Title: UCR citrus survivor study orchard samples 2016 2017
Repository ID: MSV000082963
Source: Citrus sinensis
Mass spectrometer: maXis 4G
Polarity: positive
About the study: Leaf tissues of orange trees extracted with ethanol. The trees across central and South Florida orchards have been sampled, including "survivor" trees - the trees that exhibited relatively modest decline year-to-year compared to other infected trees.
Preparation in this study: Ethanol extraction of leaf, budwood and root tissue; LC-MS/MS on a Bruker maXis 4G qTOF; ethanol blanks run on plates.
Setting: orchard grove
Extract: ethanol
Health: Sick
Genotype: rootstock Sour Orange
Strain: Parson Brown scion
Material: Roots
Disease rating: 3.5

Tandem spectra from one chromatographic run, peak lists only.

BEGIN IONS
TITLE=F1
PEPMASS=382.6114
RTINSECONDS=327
175.0379 8
229.0856 18
257.0644 26
266.0691 67
275.0728 13
285.0427 12
303.0543 19
362.0985 12
371.1045 100
380.1064 32
END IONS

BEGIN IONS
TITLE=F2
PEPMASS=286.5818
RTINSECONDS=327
175.0378 12
211.0741 10
213.0550 11
229.0836 34
230.0848 8
248.0600 9
257.0658 34
266.0698 100
275.0736 93
284.0815 8
END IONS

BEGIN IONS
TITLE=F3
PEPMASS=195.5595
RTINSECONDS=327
152.0301 28
155.0823 8
161.0349 84
170.0401 100
173.0441 7
179.0455 46
182.0508 21
184.0525 9
191.0544 7
193.0549 37
END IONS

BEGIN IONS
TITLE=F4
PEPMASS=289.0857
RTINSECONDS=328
211.0725 8
229.0828 20
248.0573 11
251.0650 7
257.0655 27
266.0695 82
275.0744 100
276.0747 7
285.0423 6
287.0816 6
END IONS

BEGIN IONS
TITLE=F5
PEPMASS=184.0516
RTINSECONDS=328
113.9617 8
143.0236 8
159.9684 8
161.0356 51
170.0035 8
170.0396 100
171.0392 13
173.0448 11
179.0458 29
182.0495 22
END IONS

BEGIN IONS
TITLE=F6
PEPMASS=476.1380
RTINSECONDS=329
229.0834 16
251.0667 100
252.0705 7
257.0636 5
266.0682 16
269.0764 31
275.0721 6
371.1028 23
380.1094 8
476.1380 5
END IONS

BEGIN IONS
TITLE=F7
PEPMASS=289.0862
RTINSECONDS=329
155.0867 9
161.0357 10
175.0346 9
229.0842 23
251.0647 16
257.0646 33
266.0676 100
275.0744 92
284.0800 6
287.0856 8
END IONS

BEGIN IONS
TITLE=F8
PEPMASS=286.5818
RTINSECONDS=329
155.0823 6
163.0345 6
175.0353 8
229.0845 22
257.0661 15
266.0690 56
273.0688 8
273.0982 9
275.0740 100
278.0828 18
END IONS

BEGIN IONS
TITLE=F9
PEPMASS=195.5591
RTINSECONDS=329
152.0286 23
161.0350 97
162.0333 7
170.0401 100
173.0449 9
179.0450 50
182.0524 17
184.0499 9
191.0545 8
193.0568 54
END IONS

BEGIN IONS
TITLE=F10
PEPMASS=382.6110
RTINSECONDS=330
157.0843 20
170.0413 12
229.0836 14
257.0680 22
266.0708 94
275.0718 28
303.0524 13
371.1035 100
372.1038 15
380.1067 25
END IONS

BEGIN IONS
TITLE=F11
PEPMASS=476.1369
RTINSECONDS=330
229.0834 11
251.0664 100
252.0687 5
266.0673 6
269.0754 32
292.0966 4
371.0984 5
380.1062 5
END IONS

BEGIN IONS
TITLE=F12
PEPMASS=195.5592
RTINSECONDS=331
135.0427 25
152.0281 29
156.0854 18
161.0352 100
170.0377 72
170.0891 13
174.9743 19
179.0447 26
191.0524 17
193.0560 80
END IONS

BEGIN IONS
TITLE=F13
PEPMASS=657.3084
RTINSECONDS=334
187.0975 2
227.0873 5
245.1360 8
267.1174 5
413.1760 12
414.1788 4
453.2083 8
454.2136 3
561.9381 2
657.3083 100
END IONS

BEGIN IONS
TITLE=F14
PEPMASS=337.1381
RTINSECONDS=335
111.0408 24
185.0070 14
187.0971 17
221.0326 19
245.1420 20
261.0635 41
279.0716 16
296.9071 13
308.9106 13
337.1385 100
END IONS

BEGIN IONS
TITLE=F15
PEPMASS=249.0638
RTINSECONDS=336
161.0079 26
197.0234 100
209.7741 28
219.0330 38
226.0473 68
229.0242 27
235.0506 29
238.0533 43
246.9389 35
247.0508 32
END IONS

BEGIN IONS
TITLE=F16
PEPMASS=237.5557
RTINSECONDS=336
138.0059 27
188.0247 39
197.0227 76
212.9521 30
218.0421 29
219.0433 100
226.0025 28
226.0529 45
230.0401 35
235.0563 83
END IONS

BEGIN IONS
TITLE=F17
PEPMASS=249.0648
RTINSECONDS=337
159.0184 67
189.9448 100
191.0216 57
197.0286 70
211.0254 87
219.0367 95
226.0500 94
230.0469 73
234.0486 63
235.0545 81
END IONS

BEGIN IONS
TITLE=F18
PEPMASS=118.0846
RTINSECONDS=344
114.5280 11
118.0861 100
END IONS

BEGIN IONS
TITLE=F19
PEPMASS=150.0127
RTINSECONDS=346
95.0583 6
106.0360 10
128.0202 7
132.0000 21
135.0444 13
150.0132 100
END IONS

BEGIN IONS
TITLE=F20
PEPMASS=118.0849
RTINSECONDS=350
108.5351 9
114.6923 12
118.0853 100
END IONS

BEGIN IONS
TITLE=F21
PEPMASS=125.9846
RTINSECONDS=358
84.0450 12
84.9580 100
102.9682 8
120.9979 10
125.9841 21
END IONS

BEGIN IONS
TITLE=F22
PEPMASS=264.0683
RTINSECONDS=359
211.0106 48
217.0247 48
217.9538 65
234.0447 51
235.0334 65
241.0596 78
244.0242 100
244.1785 55
250.0618 65
253.0300 54
END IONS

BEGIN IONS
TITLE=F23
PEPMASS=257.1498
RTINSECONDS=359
162.0721 13
217.0472 10
226.0305 11
227.0582 15
229.0517 13
234.0414 10
252.9451 32
253.0635 30
254.9553 11
257.1487 100
END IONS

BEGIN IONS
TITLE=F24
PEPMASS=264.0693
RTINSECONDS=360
191.0158 20
203.0010 21
216.0330 20
216.9689 20
226.0297 100
235.0383 24
239.9809 22
244.0314 39
250.0607 37
253.0605 25
END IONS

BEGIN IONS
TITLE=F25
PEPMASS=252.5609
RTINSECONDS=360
203.0237 16
211.0267 22
217.0251 21
226.0290 100
226.2736 12
229.0505 13
235.0347 94
241.0536 38
243.9443 12
245.0485 24
END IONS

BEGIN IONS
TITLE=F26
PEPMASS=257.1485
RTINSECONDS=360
95.0846 25
161.0368 26
213.0556 26
221.0141 26
234.0415 80
234.9335 27
234.9572 25
235.0426 39
252.9492 100
253.0647 30
END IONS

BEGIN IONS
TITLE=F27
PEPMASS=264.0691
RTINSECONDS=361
219.0341 20
226.0302 100
238.9340 19
241.0506 20
244.0270 38
245.0455 31
249.9411 19
250.0580 33
252.7605 23
253.0625 23
END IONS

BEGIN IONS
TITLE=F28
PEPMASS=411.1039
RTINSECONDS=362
119.0825 6
287.3073 6
307.0688 6
320.8980 6
345.8876 6
368.8818 13
370.8817 16
388.8964 29
396.0827 6
411.1060 100
END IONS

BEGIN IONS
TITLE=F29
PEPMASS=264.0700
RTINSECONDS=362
123.0786 49
162.0690 64
185.0851 54
205.0268 52
221.9244 46
226.0316 100
235.9596 49
244.0301 41
250.0813 62
253.0247 51
END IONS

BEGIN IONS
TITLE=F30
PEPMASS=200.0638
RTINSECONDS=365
84.9546 43
129.0224 33
159.0375 84
168.0457 71
175.9779 43
176.9769 96
177.0434 81
185.0425 100
186.0503 91
197.0511 39
END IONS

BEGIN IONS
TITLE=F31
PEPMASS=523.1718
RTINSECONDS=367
265.0826 100
266.0859 12
281.0763 19
299.0871 7
END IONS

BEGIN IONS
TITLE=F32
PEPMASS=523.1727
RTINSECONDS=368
262.1038 7
265.0811 100
266.0847 10
281.0769 18
282.0928 8
392.8553 9
405.8822 8
498.5090 14
501.5088 11
510.5025 9
END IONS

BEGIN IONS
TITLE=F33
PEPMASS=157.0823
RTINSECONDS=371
114.9693 12
125.0022 20
131.0469 10
133.9785 47
134.0039 18
142.0700 16
142.9835 31
144.9686 5
157.0815 100
END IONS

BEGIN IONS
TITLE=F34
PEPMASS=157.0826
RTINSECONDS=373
111.9644 9
114.9425 6
125.0021 8
133.9792 11
134.9789 10
139.1132 5
142.9874 8
144.0860 6
152.9968 7
157.0823 100
END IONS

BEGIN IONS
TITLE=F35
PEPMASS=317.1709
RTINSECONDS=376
149.0573 49
150.0634 12
205.0089 9
207.0267 9
208.9370 9
240.8616 9
276.9149 12
293.9391 9
295.0037 11
317.1692 100
END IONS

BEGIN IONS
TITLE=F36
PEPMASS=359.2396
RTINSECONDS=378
117.0384 5
263.3208 6
279.8155 5
295.8435 6
303.9087 6
309.9025 7
329.8871 12
357.1951 6
357.2501 6
359.2369 100
END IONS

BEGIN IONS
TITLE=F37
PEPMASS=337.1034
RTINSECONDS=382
145.0659 7
184.0065 8
201.0953 7
259.0912 8
273.0096 8
304.9040 8
312.9579 7
325.0586 12
335.2148 10
337.1046 100
END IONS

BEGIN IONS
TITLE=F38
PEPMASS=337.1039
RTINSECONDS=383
161.9780 8
295.1364 9
301.9202 10
312.9081 8
312.9303 7
324.0609 10
332.0943 11
335.2124 14
335.2559 7
337.1024 100
END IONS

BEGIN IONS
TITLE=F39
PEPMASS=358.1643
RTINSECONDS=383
130.9984 10
149.0123 17
156.0384 13
177.0095 11
191.0192 18
205.0519 10
277.1403 17
300.0865 17
311.0738 13
358.1683 100
END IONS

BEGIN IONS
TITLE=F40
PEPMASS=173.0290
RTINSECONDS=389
112.0757 7
122.0196 14
125.9782 6
131.0123 7
149.0219 9
149.9415 13
150.0146 100
153.0714 6
160.9846 9
173.0302 8
END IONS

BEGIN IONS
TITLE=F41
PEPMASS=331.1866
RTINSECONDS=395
98.9736 9
128.0697 9
198.9425 10
212.9188 10
263.0964 10
282.9174 9
288.9152 11
291.9619 9
329.2255 10
331.1867 100
END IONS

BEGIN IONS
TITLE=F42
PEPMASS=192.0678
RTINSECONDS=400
110.0070 23
133.0115 36
142.0325 34
171.0446 39
172.0538 24
173.0901 41
178.0574 67
187.0596 100
190.0637 44
192.0670 24
END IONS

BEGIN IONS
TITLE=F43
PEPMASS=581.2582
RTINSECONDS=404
209.0757 7
353.1562 11
356.1320 8
395.1739 8
396.9262 11
407.8687 9
416.7551 7
434.8471 8
438.4106 8
581.2543 100
END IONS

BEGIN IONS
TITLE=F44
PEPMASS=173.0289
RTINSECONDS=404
125.9830 10
131.9287 9
132.0014 24
133.9049 9
148.0209 11
150.0123 100
150.0707 17
151.0086 10
156.9507 14
167.0236 14
END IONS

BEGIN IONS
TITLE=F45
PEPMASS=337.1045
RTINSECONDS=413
115.0046 8
159.1207 14
237.1336 8
267.0898 10
291.8619 11
295.0922 11
295.9112 10
306.8977 7
313.9183 10
337.1049 100
END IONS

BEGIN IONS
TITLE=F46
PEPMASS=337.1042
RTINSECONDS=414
264.9045 13
289.1286 13
292.3534 16
294.9134 16
295.9306 18
296.9008 14
300.9239 14
318.0592 19
331.1095 13
337.1033 100
END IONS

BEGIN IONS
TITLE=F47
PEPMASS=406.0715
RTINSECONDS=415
141.0065 8
188.0338 4
190.0464 9
251.0008 100
251.9984 5
252.9953 29
264.9761 8
304.8929 5
337.0391 16
406.0726 53
END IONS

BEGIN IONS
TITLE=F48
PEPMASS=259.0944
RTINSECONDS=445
189.0556 32
201.0525 33
220.1203 28
227.0704 46
229.0515 100
234.9471 50
235.9400 30
244.0702 28
248.9369 33
252.9523 85
END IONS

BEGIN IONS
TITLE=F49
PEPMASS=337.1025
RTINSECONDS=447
123.0422 10
190.1674 10
194.9548 11
258.0543 9
279.1792 19
292.8969 10
294.9155 9
318.8962 11
322.0048 11
337.1058 100
END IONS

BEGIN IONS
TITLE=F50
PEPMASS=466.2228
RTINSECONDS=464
136.9297 34
154.9433 21
160.9675 16
218.9511 23
236.9678 33
261.9338 17
331.0819 17
443.2080 100
457.1510 21
461.2192 32
END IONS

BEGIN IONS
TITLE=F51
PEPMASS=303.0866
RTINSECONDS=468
186.0606 15
248.8770 15
260.0291 16
262.0735 22
271.0376 16
271.0778 100
280.0806 49
281.2351 16
289.0827 46
301.1421 35
END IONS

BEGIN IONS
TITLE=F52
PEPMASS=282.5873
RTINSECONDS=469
175.9323 11
222.0538 14
225.1010 16
230.9397 12
250.9398 11
260.9203 11
262.0698 28
270.9253 11
271.0796 100
280.0851 44
END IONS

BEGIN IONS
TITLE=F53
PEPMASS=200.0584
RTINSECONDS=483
116.9748 17
155.0154 10
157.9877 9
159.0308 18
167.9602 15
168.0807 12
176.9682 10
177.0373 29
194.9868 21
195.0522 100
END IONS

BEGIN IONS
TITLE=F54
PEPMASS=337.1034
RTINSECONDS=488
129.9416 15
151.0974 14
238.0370 14
240.9425 16
291.9429 21
299.8869 15
304.0468 25
308.9145 15
309.8744 18
337.1055 100
END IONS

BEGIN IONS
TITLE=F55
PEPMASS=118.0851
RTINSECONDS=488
117.0510 9
117.0764 3
117.9615 12
118.0851 100
END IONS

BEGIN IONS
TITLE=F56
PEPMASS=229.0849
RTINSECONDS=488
155.0830 12
156.9991 7
172.0901 6
175.0392 15
181.9483 6
186.9608 6
200.9459 9
214.0741 6
214.9355 7
229.0864 100
END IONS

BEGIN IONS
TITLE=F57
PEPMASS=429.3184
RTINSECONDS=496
356.4074 7
372.8442 9
390.8630 10
398.8506 11
399.8360 7
403.0333 7
419.3832 9
425.0341 7
426.9412 8
429.3181 100
END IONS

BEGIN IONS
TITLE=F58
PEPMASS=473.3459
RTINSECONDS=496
145.0036 6
219.1725 5
303.0617 5
370.8617 7
380.8401 5
387.1817 5
398.1713 7
409.8557 6
435.4973 5
473.3455 100
END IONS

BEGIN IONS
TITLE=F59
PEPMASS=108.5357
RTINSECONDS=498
98.0019 80
105.0147 100
107.0192 85
END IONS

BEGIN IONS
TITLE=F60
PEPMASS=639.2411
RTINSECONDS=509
434.2086 9
465.1867 10
466.1974 9
479.2086 9
480.2160 9
517.2175 10
552.2288 13
579.2325 8
580.2225 7
639.2424 100
END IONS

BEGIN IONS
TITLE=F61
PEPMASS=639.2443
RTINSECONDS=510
465.1880 16
480.2116 5
535.2308 5
536.2422 8
552.2341 12
553.2411 8
579.2234 15
580.2280 6
581.2267 6
639.2460 100
END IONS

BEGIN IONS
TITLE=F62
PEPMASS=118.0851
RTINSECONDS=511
104.0150 6
118.0851 100
END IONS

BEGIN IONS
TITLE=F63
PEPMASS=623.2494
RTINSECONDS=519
399.7007 17
512.1086 20
545.2141 35
573.2131 25
574.2162 35
593.7632 16
603.7699 18
605.2392 23
606.2409 18
623.2522 100
END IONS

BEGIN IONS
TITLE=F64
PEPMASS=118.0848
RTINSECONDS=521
94.9403 4
96.9949 4
118.0846 100
END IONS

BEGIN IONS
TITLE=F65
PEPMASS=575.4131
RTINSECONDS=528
249.0184 5
335.8144 5
372.4221 6
384.7702 5
429.3427 5
453.3895 5
465.4125 5
514.8517 6
535.2708 26
575.4114 100
END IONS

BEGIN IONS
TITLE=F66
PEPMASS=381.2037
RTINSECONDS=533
166.9779 12
241.0858 11
321.8849 11
329.2110 8
329.8868 8
336.8859 10
339.1608 16
359.3852 8
379.2046 12
381.2068 100
END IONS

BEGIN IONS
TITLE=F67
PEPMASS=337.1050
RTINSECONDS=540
175.1051 13
214.1315 14
290.8926 11
294.9003 14
298.8922 13
308.8811 15
318.1489 13
320.9528 19
333.8916 15
337.1009 100
END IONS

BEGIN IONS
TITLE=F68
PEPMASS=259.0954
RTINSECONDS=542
165.0686 11
170.0742 10
205.0501 8
207.8646 8
217.0484 22
227.0710 14
244.0753 14
252.9149 10
252.9489 34
259.0976 100
END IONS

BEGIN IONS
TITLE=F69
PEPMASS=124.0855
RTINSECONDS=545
84.9579 19
102.9680 3
111.0309 9
124.0864 100
END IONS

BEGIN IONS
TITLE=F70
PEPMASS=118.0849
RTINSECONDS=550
76.9308 8
86.1049 8
97.0097 7
103.0673 5
108.9123 7
118.0850 100
END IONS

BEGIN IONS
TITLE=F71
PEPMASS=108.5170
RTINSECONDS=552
87.0046 43
96.0092 12
98.0135 11
98.5123 100
104.7151 12
END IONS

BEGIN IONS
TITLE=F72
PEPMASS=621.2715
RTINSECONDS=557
366.8448 5
417.2171 6
419.1967 5
433.2160 6
440.7135 5
443.2885 5
519.2328 6
521.2504 6
547.2328 17
621.2711 100
END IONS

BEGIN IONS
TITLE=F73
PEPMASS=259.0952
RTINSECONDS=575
148.9992 57
192.9400 48
205.0521 52
211.9735 84
217.0498 67
234.9409 69
240.9351 48
243.0643 88
252.9415 100
254.9441 72
END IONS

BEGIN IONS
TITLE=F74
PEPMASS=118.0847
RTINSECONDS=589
96.9972 5
103.9386 5
118.0856 100
END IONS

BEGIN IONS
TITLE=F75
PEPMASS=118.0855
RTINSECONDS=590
76.9303 3
118.0863 100
END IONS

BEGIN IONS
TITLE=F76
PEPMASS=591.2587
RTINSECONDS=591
444.2334 5
445.2415 5
459.2177 5
473.2328 4
488.2506 5
489.2356 4
503.2275 4
531.2485 6
532.2391 9
591.2589 100
END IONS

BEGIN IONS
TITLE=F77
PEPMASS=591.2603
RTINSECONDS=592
430.2089 5
434.2437 5
459.2115 6
473.2545 5
475.2462 5
487.2534 18
489.2228 5
531.2418 11
533.2571 15
591.2596 100
END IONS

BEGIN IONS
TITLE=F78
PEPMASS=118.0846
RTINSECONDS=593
116.9712 17
117.8138 4
117.9564 4
118.0842 100
END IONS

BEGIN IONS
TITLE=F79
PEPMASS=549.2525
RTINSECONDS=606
295.8813 8
420.0030 7
461.2010 16
473.3608 9
476.2204 42
494.2624 8
503.2511 12
521.2509 20
522.2477 10
549.2489 100
END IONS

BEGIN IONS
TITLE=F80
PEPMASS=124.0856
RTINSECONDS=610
84.9608 4
124.0851 100
END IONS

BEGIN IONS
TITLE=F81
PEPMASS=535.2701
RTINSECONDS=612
168.8855 3
235.7930 4
403.1747 3
405.2086 4
419.2263 5
433.1892 4
447.2189 10
507.2427 4
507.2784 6
535.2697 100
END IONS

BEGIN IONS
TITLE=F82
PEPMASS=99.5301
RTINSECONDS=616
97.0082 100
98.0066 32
END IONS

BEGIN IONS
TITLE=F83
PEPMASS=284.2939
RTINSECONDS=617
88.0703 11
115.9549 13
134.9826 13
197.0023 9
239.9133 9
253.8992 8
260.9165 11
261.9041 11
279.8337 11
284.2961 100
END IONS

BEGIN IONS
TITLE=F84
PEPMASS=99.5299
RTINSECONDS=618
97.0098 100
97.0245 81
END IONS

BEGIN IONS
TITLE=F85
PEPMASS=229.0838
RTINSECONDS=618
174.8990 8
175.0345 14
184.0866 16
186.9510 8
186.9869 10
197.8084 10
214.0676 20
216.0320 9
222.9387 8
229.0875 100
END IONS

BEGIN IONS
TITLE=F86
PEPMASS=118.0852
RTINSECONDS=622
97.0098 10
118.0859 100
END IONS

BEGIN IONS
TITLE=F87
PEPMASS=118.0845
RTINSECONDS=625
97.9455 9
114.0203 7
118.0844 100
END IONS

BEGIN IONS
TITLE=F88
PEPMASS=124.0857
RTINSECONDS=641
115.9630 4
124.0853 100
END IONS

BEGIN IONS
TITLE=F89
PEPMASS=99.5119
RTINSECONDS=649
88.0042 16
97.0084 58
99.5108 100
END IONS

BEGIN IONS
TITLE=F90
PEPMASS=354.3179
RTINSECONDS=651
75.0241 24
105.0332 18
113.0777 10
295.8331 12
329.7046 11
331.3022 41
333.7287 10
341.0346 12
349.3110 18
354.3178 100
END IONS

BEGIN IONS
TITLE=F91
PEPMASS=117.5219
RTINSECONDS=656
76.9321 100
87.9920 63
107.0175 58
END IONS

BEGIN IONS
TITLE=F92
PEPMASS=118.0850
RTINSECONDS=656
76.9329 2
83.0985 4
91.9620 4
93.9523 3
94.9427 6
96.9933 4
118.0850 100
END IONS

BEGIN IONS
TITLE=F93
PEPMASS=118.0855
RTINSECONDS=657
74.9380 6
118.0843 100
END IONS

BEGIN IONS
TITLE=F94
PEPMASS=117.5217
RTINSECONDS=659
76.9315 79
100.0303 79
115.9631 100
END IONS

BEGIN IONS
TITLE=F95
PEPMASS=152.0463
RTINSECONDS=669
109.0668 11
112.0760 13
135.0746 25
148.0206 12
152.0481 100
END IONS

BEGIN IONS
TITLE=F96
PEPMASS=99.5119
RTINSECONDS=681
88.0034 64
97.0081 100
97.0251 20
98.0062 14
END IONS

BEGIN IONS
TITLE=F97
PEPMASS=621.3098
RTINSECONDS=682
107.9677 6
186.9616 6
381.0145 6
447.2183 7
473.2317 8
533.2720 7
561.2947 17
562.2894 6
618.3801 6
621.3096 100
END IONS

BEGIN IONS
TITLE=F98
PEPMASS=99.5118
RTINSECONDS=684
88.0033 94
88.0221 28
97.0063 100
98.0087 29
END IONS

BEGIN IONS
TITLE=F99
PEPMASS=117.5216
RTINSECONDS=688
97.9491 84
104.9330 100
END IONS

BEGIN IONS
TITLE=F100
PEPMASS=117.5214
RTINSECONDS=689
94.9411 100
END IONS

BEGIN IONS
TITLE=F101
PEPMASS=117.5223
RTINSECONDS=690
76.9322 29
94.9456 100
END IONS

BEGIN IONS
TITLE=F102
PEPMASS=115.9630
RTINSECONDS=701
92.9460 47
115.9628 100
END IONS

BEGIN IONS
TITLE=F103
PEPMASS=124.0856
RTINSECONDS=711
83.0594 1
115.9624 2
124.0853 100
END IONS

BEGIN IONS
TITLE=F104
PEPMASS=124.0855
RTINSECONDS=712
82.0468 1
82.0717 1
83.0592 2
115.9641 2
124.0859 100
END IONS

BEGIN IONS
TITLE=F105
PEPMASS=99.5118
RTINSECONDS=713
97.0083 100
98.0098 19
99.5126 46
END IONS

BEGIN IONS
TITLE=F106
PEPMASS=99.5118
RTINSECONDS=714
88.0037 83
97.0093 36
98.0081 100
END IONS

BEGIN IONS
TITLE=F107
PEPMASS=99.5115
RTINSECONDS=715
78.9963 20
87.9814 27
88.0070 34
97.0074 100
98.0091 23
END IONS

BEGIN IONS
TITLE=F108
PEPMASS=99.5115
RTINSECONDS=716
88.0044 67
97.0076 100
98.0039 22
99.5096 98
END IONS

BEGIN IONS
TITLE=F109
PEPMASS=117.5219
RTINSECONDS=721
76.9325 73
94.9431 69
97.0104 100
END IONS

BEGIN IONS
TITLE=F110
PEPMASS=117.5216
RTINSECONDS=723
85.9426 34
94.9471 100
END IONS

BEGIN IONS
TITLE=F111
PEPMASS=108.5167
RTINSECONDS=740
97.0095 100
98.0136 73
END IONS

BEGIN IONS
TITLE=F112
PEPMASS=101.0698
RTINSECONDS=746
82.0616 4
89.0023 4
98.0055 14
99.0038 4
101.0694 100
END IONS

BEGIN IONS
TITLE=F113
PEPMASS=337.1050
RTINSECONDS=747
115.9603 15
120.9677 10
200.0695 15
217.0359 10
261.2578 12
266.8343 10
277.2207 14
280.1147 17
324.2439 10
337.1046 100
END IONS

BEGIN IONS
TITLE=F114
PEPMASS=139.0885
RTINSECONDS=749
99.0497 34
115.9606 29
116.9686 100
119.0853 13
122.0725 24
END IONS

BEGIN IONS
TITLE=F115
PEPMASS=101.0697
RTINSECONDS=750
89.0011 8
101.0695 100
END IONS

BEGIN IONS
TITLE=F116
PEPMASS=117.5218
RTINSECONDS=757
75.0533 82
115.9608 100
END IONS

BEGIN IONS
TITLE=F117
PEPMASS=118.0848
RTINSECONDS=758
76.9320 9
94.9436 6
104.9339 5
111.0184 6
118.0860 100
END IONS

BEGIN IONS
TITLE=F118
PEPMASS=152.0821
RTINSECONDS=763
89.0494 8
110.0570 18
124.0764 34
125.0592 14
133.9246 20
135.0602 23
137.0959 18
152.0783 100
END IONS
